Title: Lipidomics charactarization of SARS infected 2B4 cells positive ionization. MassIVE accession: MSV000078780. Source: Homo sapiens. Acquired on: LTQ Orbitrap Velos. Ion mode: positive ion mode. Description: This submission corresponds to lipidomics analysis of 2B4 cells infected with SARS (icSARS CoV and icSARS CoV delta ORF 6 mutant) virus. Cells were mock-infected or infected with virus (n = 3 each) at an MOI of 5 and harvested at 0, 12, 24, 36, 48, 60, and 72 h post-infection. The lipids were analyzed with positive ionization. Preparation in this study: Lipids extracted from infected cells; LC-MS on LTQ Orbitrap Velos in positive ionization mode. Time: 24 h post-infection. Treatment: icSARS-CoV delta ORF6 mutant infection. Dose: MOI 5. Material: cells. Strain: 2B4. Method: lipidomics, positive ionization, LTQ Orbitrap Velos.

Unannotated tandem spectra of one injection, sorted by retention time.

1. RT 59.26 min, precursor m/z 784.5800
(184.016,100),(725.539,39),
(724.553,16),(392.292,12),
(446.353,8),(643.616,8),
(766.599,6),(390.258,6),
(601.534,6),(393.314,5),
(184.977,4),(448.333,3),
(599.525,3),(600.551,3),
(395.426,2)

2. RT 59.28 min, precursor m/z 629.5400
(341.288,100),(264.222,52),
(342.277,44),(343.271,29),
(345.252,24),(271.170,10),
(612.599,8),(289.200,6),
(611.543,6),(267.290,5),
(163.079,4),(327.408,3),
(203.131,3),(175.105,3),
(187.092,3),(555.656,3),
(270.209,2),(339.345,2),
(159.089,2),(269.302,2),
(573.545,2),(384.456,2)

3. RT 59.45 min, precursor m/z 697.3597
(323.289,100),(680.354,81),
(679.713,34),(678.725,27),
(340.002,24),(305.248,16),
(573.523,5),(641.482,4),
(311.370,4),(599.565,2)

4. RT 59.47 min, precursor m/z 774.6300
(183.986,100),(633.590,19),
(390.235,11),(731.508,7),
(184.970,3),(385.238,3),
(756.529,2)

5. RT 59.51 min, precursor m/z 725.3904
(351.325,100),(364.226,74),
(365.236,57),(708.415,56),
(666.489,40),(707.677,39),
(333.317,23),(362.244,19),
(339.968,19),(361.249,15),
(601.627,4),(682.606,4),
(627.614,4),(681.595,3),
(600.547,3),(706.483,3),
(669.454,3)

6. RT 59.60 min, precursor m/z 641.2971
(624.096,100),(267.220,52),
(622.628,24),(339.941,17),
(355.318,7),(283.229,5),
(585.476,3),(624.801,3),
(341.308,2),(249.241,2)

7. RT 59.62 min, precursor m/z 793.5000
(652.603,100),(184.023,65),
(608.626,16),(435.494,15),
(776.524,13),(184.995,9),
(417.450,9),(436.474,8),
(651.585,7),(419.433,7),
(606.663,6),(733.622,6),
(734.634,6),(418.481,5),
(775.660,5),(607.662,4),
(552.360,3),(321.999,3),
(669.711,2),(522.503,2),
(668.760,2),(324.047,2)

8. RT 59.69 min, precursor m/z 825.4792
(808.429,100),(451.446,77),
(550.515,15),(549.518,11),
(765.607,6),(766.628,5),
(580.497,4),(551.483,3),
(452.095,3),(552.468,3),
(184.022,3),(684.640,3),
(807.059,3),(644.670,3),
(579.471,2),(525.446,2),
(809.085,2),(526.430,2)

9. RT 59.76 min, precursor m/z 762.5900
(184.007,100),(184.994,24),
(577.534,21),(185.992,8),
(378.312,3),(621.607,2)

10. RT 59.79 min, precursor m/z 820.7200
(184.010,100),(185.014,29),
(186.020,18),(802.785,13),
(549.584,8),(761.455,6),
(679.622,5),(635.663,4),
(186.992,2),(521.445,2),
(801.831,2)

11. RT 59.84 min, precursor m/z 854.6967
(713.702,100),(184.040,54),
(796.721,14),(795.646,6),
(655.601,5),(794.627,5),
(712.772,3),(692.839,3)

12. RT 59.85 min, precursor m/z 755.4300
(738.467,100),(614.584,79),
(381.382,77),(696.490,61),
(380.420,54),(392.315,47),
(393.278,44),(737.500,39),
(363.361,38),(695.509,37),
(361.374,34),(342.000,20),
(364.245,19),(340.005,13),
(341.058,10),(394.291,10),
(572.630,9),(699.562,7),
(365.227,6),(378.771,6),
(711.689,6),(184.118,6)

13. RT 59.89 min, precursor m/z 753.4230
(379.340,100),(736.389,40),
(361.328,36),(392.268,19),
(339.980,18),(393.288,17),
(735.589,14),(362.254,6),
(364.290,3),(612.560,3),
(365.313,2)

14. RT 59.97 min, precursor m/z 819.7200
(183.997,100),(184.992,26),
(801.729,13),(186.016,8),
(634.617,3),(800.731,3)

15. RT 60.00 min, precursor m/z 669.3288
(650.696,100),(651.685,95),
(652.313,86),(295.261,78),
(339.976,22),(277.303,7),
(544.538,6),(545.510,6),
(283.309,4),(613.501,4),
(311.218,3),(633.721,3),
(632.753,3)

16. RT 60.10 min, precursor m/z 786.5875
(392.295,100),(184.002,80),
(448.342,35),(395.351,32),
(768.641,20),(420.298,11),
(474.372,6),(339.266,6),
(364.242,5),(390.257,3),
(184.843,3),(645.644,3),
(367.302,2),(423.359,2)

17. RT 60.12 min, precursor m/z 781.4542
(407.380,100),(389.400,41),
(764.308,33),(656.662,22),
(657.646,14),(339.949,13),
(721.494,5),(392.285,5),
(183.993,5),(640.605,4),
(420.334,4),(408.015,4),
(421.316,3),(393.274,3),
(722.511,3),(762.711,2),
(390.282,2)

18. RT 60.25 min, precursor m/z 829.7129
(184.009,100),(688.645,23),
(811.728,22),(667.705,5),
(185.018,4),(630.654,4),
(829.718,3),(771.530,3)

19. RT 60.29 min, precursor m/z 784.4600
(408.389,100),(184.005,59),
(390.401,41),(767.413,34),
(410.405,28),(409.390,28),
(407.418,26),(724.528,19),
(392.424,17),(725.518,16),
(341.968,12),(766.632,11),
(391.411,8),(446.427,5),
(340.938,5),(599.585,4),
(339.875,4),(643.641,4),
(600.600,4),(393.317,3),
(343.095,3),(184.926,2)

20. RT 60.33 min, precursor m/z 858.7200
(717.685,100),(183.994,73),
(840.750,60),(282.953,27),
(815.636,24),(799.655,20),
(673.625,16),(816.708,14),
(696.719,13),(599.526,12),
(771.626,12),(716.693,11),
(474.376,11),(185.074,11),
(841.730,10),(800.671,10),
(577.476,10),(678.703,9),
(674.639,6),(772.538,5),
(715.763,5),(651.577,4)

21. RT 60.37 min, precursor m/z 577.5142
(265.230,100),(239.176,52),
(321.269,35),(247.210,23),
(503.492,22),(237.185,11),
(465.341,11),(135.048,10),
(559.546,9),(149.148,8),
(221.118,8),(165.080,7),
(341.280,7),(313.245,7),
(123.074,7),(151.018,7),
(569.005,6),(303.377,6),
(521.507,5),(267.237,5),
(177.123,5),(121.077,4)

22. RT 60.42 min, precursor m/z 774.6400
(184.009,100),(633.594,16),
(390.241,13),(731.532,10),
(385.258,5),(756.557,3),
(589.555,2),(184.986,2)

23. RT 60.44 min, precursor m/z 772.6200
(184.005,100),(631.591,22),
(729.525,14),(184.953,4),
(504.398,3),(730.510,3),
(713.558,3),(754.417,2)

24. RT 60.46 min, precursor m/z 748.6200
(184.000,100),(364.215,83),
(385.239,32),(607.543,22),
(730.608,16),(184.999,8),
(390.233,8),(563.602,4),
(185.988,3),(705.616,3),
(359.228,2),(605.586,2)

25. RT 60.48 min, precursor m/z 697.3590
(323.309,100),(680.349,96),
(679.684,45),(678.741,28),
(339.970,27),(305.257,24),
(573.581,14),(311.279,9),
(599.562,7),(641.438,5),
(312.324,3),(638.575,2),
(223.251,2),(440.459,2)

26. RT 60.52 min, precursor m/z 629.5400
(341.286,100),(342.282,42),
(343.287,28),(345.269,25),
(271.206,10),(264.263,8),
(289.261,7),(611.522,6),
(555.521,5),(612.573,4),
(267.205,4),(163.145,4),
(327.251,3),(173.089,3),
(189.188,3),(203.155,2),
(205.133,2),(573.563,2),
(145.028,2),(270.180,2),
(215.136,2),(175.072,2)

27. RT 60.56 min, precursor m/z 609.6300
(591.644,100),(268.258,21),
(269.272,16),(590.692,9),
(286.270,5),(287.269,4),
(341.336,3),(340.323,3),
(355.025,3),(592.690,2)

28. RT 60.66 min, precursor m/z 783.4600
(407.371,100),(409.392,79),
(408.400,55),(766.478,53),
(389.376,39),(723.596,32),
(391.387,26),(724.500,22),
(390.366,18),(341.957,13),
(184.002,12),(339.942,12),
(765.754,11),(340.935,8),
(599.609,5),(600.507,4),
(410.364,2),(184.999,2),
(293.217,2)

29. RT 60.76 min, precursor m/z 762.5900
(184.029,100),(185.011,24),
(577.549,18),(621.638,11),
(186.023,8),(762.582,4),
(378.253,3)

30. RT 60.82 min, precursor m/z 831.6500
(690.672,100),(689.815,12),
(184.001,11),(691.378,4)

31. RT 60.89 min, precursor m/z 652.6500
(634.665,100),(635.572,10),
(633.631,9),(341.377,6),
(385.352,4),(267.242,3),
(284.346,3),(369.283,3),
(384.375,3),(285.312,3)

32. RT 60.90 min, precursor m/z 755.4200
(696.496,100),(379.343,82),
(738.520,77),(614.601,77),
(381.436,62),(392.277,42),
(737.661,38),(380.404,36),
(393.344,33),(361.320,28),
(695.567,24),(362.386,20),
(364.346,19),(613.975,19),
(363.251,18),(572.578,17),
(342.064,13),(394.354,12),
(657.597,11),(631.542,10),
(365.386,9),(673.639,8)

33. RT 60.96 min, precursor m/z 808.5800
(184.035,100),(749.550,89),
(791.506,15),(765.581,13),
(625.581,13),(667.653,13),
(448.359,13),(790.529,12),
(537.501,11),(628.628,11),
(420.311,10),(750.584,6),
(535.500,6),(549.521,6),
(392.311,5),(646.594,5),
(509.519,4),(748.686,4),
(389.381,4),(630.721,3),
(623.503,3),(563.511,3)

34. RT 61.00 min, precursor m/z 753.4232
(379.341,100),(736.404,46),
(361.351,44),(392.307,30),
(393.286,25),(339.975,23),
(735.489,19),(362.268,6),
(364.312,5),(612.609,4),
(365.257,3),(391.316,2),
(265.259,2)

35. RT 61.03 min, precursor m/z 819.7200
(184.011,100),(184.985,27),
(634.628,13),(801.782,12),
(186.036,8),(695.644,6),
(673.733,5),(760.561,4),
(678.635,3),(463.279,3),
(800.844,3)

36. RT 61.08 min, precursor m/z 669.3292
(650.710,100),(651.687,80),
(652.347,19),(295.270,12),
(340.005,4)

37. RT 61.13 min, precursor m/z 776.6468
(183.996,100),(392.255,94),
(385.222,37),(591.546,30),
(390.244,28),(758.573,20),
(635.558,14),(387.249,11),
(577.559,11),(185.005,5),
(733.599,5),(652.669,4),
(391.179,2),(759.723,2)

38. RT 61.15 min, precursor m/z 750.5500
(364.230,100),(390.250,80),
(387.275,46),(732.550,37),
(392.287,26),(361.247,19),
(609.593,14),(183.992,10),
(359.301,7),(365.254,6),
(626.550,5),(707.440,4),
(366.253,3),(266.322,3),
(185.073,3),(386.418,2)

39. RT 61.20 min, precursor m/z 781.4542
(407.393,100),(389.368,39),
(764.302,33),(339.963,13),
(656.756,4),(392.321,2),
(657.731,2),(721.519,2)

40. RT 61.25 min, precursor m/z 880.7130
(739.702,100),(184.004,44),
(821.646,14),(820.615,3),
(579.567,3)

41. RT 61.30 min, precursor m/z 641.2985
(283.221,100),(624.117,90),
(267.181,44),(311.258,29),
(284.218,20),(622.674,19),
(255.192,18),(339.961,15),
(585.451,14),(355.384,6),
(312.281,5),(256.175,4),
(249.278,3),(624.851,2)

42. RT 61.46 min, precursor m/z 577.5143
(577.521,100),(265.187,31),
(239.166,17),(321.244,8),
(247.186,7),(503.564,6),
(237.150,4),(559.481,3),
(135.120,3),(568.918,2),
(123.119,2),(149.039,2),
(521.492,2),(341.292,2),
(137.058,2),(313.222,2),
(165.121,2),(221.216,2),
(163.144,1),(151.092,1),
(267.168,1),(121.070,1)

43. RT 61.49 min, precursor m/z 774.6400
(184.011,100),(390.239,17),
(633.572,17),(731.520,12),
(385.225,6),(756.536,4),
(589.541,3),(185.017,3)

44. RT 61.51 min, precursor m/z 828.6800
(184.036,100),(687.658,66),
(629.553,35),(769.443,12),
(666.684,9),(810.649,8),
(643.657,7),(811.600,6),
(628.618,4),(770.571,4)

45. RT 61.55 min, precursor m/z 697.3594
(678.712,100),(679.687,81),
(323.274,15),(680.307,15),
(641.533,5),(339.988,3),
(305.277,3)

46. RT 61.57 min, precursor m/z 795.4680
(421.403,100),(184.028,69),
(403.422,43),(654.591,31),
(778.295,27),(735.546,15),
(339.983,15),(736.542,9),
(614.657,7),(185.058,6),
(653.598,5),(670.760,5),
(615.681,4),(264.217,3),
(459.305,3),(457.219,3),
(632.633,3),(648.673,2),
(523.591,2)

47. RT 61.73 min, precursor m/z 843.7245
(184.015,100),(681.746,86),
(825.761,31),(680.715,12),
(505.234,8),(459.244,4),
(719.723,4),(658.647,3),
(785.608,3),(184.851,3),
(784.574,3),(783.700,2),
(826.754,2)

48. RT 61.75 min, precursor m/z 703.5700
(184.035,100),(685.609,20),
(364.233,17),(365.273,14),
(340.355,4),(339.280,4)

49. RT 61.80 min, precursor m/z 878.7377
(603.540,100),(579.486,69),
(861.639,17),(819.657,8),
(604.199,5),(580.152,2)

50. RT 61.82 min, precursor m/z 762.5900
(184.026,100),(185.017,22),
(577.531,22),(621.634,17),
(185.991,9),(378.350,3)

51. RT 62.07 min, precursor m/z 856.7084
(184.008,100),(715.691,21),
(839.572,12),(838.904,7),
(480.505,7),(601.495,4),
(796.659,4),(482.491,3),
(797.659,3),(575.423,3),
(481.466,3),(592.483,3),
(599.484,2),(769.488,2)

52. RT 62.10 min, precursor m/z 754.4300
(695.441,100),(392.278,100),
(380.377,94),(613.538,89),
(393.261,45),(736.674,43),
(737.445,41),(362.333,40),
(379.362,33),(363.233,29),
(394.270,25),(339.944,19),
(571.487,17),(361.315,17),
(364.261,11),(698.652,8),
(391.372,8),(184.008,6),
(711.599,6),(365.338,6),
(697.555,6),(390.324,5)

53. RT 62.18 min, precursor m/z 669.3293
(295.257,100),(650.715,99),
(652.323,97),(651.700,89),
(339.977,26),(277.252,11),
(544.595,9),(545.537,8),
(311.288,4),(283.299,3),
(613.546,3)

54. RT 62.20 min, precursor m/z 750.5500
(364.231,100),(390.252,77),
(387.261,47),(732.544,34),
(392.258,29),(361.233,20),
(609.527,13),(184.004,8),
(359.207,8),(365.254,6),
(626.610,4),(707.478,4),
(386.277,3),(266.227,3),
(366.221,3),(184.973,3)

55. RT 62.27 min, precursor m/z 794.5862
(653.551,100),(183.999,90),
(735.510,22),(523.471,11),
(670.649,9),(614.643,6),
(648.718,4),(549.529,4),
(521.501,4),(184.832,3),
(669.621,3),(535.451,3),
(776.468,3),(632.677,3),
(264.263,3),(526.413,3),
(738.721,3),(777.722,2),
(609.591,2),(647.653,2)

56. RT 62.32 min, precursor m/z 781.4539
(407.366,100),(389.350,40),
(764.484,27),(339.958,12),
(763.755,8),(721.566,7),
(722.475,6),(392.274,6),
(656.641,5),(640.647,5),
(393.294,4),(183.989,4),
(657.646,4),(420.301,3),
(421.237,2)

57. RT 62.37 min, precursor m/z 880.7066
(184.004,100),(739.710,25),
(821.684,22),(605.586,22),
(604.565,16),(579.516,14),
(581.567,7),(621.555,7),
(863.707,7),(578.550,7),
(580.469,6),(793.489,6),
(603.595,6),(594.600,4),
(607.667,4),(862.779,3),
(286.862,3),(582.562,2),
(283.096,2),(577.524,2),
(599.533,2)

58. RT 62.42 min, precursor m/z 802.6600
(183.990,100),(661.612,70),
(603.593,10),(759.497,8),
(617.532,4),(784.697,3),
(785.611,3),(743.596,3),
(418.324,3),(185.038,2)

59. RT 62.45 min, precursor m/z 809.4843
(435.430,100),(417.432,41),
(792.335,19),(339.972,11),
(184.013,4),(749.499,4),
(750.616,2)

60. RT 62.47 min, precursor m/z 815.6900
(184.012,100),(797.727,28),
(630.590,12),(392.267,10),
(477.417,9),(476.391,8),
(393.274,7),(798.709,5),
(424.386,4),(423.388,4),
(653.702,2),(185.021,2)
